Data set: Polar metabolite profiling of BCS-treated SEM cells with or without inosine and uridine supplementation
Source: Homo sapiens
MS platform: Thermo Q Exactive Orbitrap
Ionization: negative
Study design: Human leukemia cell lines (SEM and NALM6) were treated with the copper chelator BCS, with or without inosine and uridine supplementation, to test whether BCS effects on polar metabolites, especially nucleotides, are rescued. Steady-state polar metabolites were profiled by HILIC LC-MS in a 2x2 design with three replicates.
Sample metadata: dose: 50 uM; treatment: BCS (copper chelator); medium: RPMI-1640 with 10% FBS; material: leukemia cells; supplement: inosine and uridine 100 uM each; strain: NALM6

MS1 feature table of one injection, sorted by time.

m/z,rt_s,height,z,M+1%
557.081,760,6.8e4,-,-
313.997,760,5.4e4,-,-
194.047,760,4.9e4,-,-
303.036,761,4.4e5,1,16
208.977,761,1.2e5,-,-
198.017,761,6.7e4,-,-
139.016,761,5.7e4,-,-
199.026,761,5.6e4,-,-
297.047,761,5.1e4,-,-
316.031,761,4.5e4,-,-
378.037,762,1.8e5,-,-
255.015,762,7.4e4,-,-
286.971,762,6.4e4,-,-
186.042,762,6.2e4,-,-
244.994,762,6.0e4,-,-
586.992,762,4.5e4,-,-
85.004,762,4.4e4,-,-
184.980,762,4.1e4,-,-
206.047,762,4.0e4,-,-
143.000,763,1.3e6,-,-
379.032,763,6.7e5,1,15
285.025,763,2.6e5,-,-
185.010,763,2.1e5,-,-
231.051,763,1.8e5,-,-
139.005,763,1.4e5,-,-
297.883,763,1.3e5,-,-
231.955,763,1.2e5,-,-
335.026,763,1.1e5,-,-
369.008,763,1.0e5,-,-
249.025,763,9.0e4,-,-
210.987,763,8.7e4,-,-
466.974,763,7.3e4,-,-
202.984,763,6.7e4,-,-
95.014,763,5.6e4,-,-
86.758,763,4.1e4,-,-
198.062,763,3.9e4,-,-
124.005,763,3.8e4,-,-
135.047,763,3.5e4,-,-
99.009,765,6.4e5,1,6
87.009,765,6.1e5,-,-
143.977,765,6.0e5,-,-
157.015,765,3.9e5,-,-
219.015,765,3.0e5,-,-
167.000,765,1.5e5,-,-
205.000,765,1.3e5,-,-
197.980,765,8.5e4,-,-
171.031,765,6.8e4,-,-
346.042,765,5.4e4,-,-
265.056,765,5.0e4,-,-
178.016,765,4.6e4,-,-
406.031,765,4.4e4,-,-
156.003,765,4.2e4,-,-
180.031,765,3.9e4,-,-
351.057,766,6.0e5,-,-
177.031,766,5.4e5,-,-
140.984,766,4.2e5,-,-
373.022,766,3.9e5,-,-
207.015,766,3.6e5,-,-
375.038,766,3.0e5,-,-
385.062,766,2.7e5,-,-
175.032,766,2.6e5,-,-
175.018,766,2.3e5,-,-
265.020,766,1.8e5,-,-
570.998,766,1.8e5,-,-
278.998,766,1.6e5,-,-
393.048,766,1.4e5,-,-
174.964,766,1.2e5,-,-
175.087,766,1.1e5,-,-
138.969,766,8.8e4,-,-
235.010,766,7.2e4,-,-
293.015,766,5.5e4,-,-
327.857,766,5.5e4,-,-
373.041,766,5.5e4,-,-
210.034,766,5.2e4,-,-
398.956,766,3.9e4,-,-
229.959,767,1.1e6,1,9
347.043,767,1.2e5,-,-
332.063,767,9.9e4,-,-
124.989,768,5.2e5,-,-
185.970,768,1.5e5,-,-
301.020,768,1.1e5,-,-
144.003,768,8.1e4,-,-
428.933,768,7.8e4,-,-
241.036,768,6.1e4,-,-
450.999,768,5.3e4,-,-
213.005,768,4.9e4,-,-
361.022,768,4.7e4,-,-
143.036,768,4.7e4,-,-
214.000,768,4.7e4,-,-
139.977,768,4.0e4,-,-
289.057,768,3.1e4,-,-
591.084,769,9.9e4,-,-
82.961,771,3.9e4,-,-
87.009,772,5.9e5,-,-
146.019,772,9.3e4,-,-
175.019,772,6.1e4,-,-
246.953,772,5.4e4,-,-
351.021,772,4.5e4,-,-
359.024,772,3.4e4,-,-
143.977,773,9.0e5,1,7
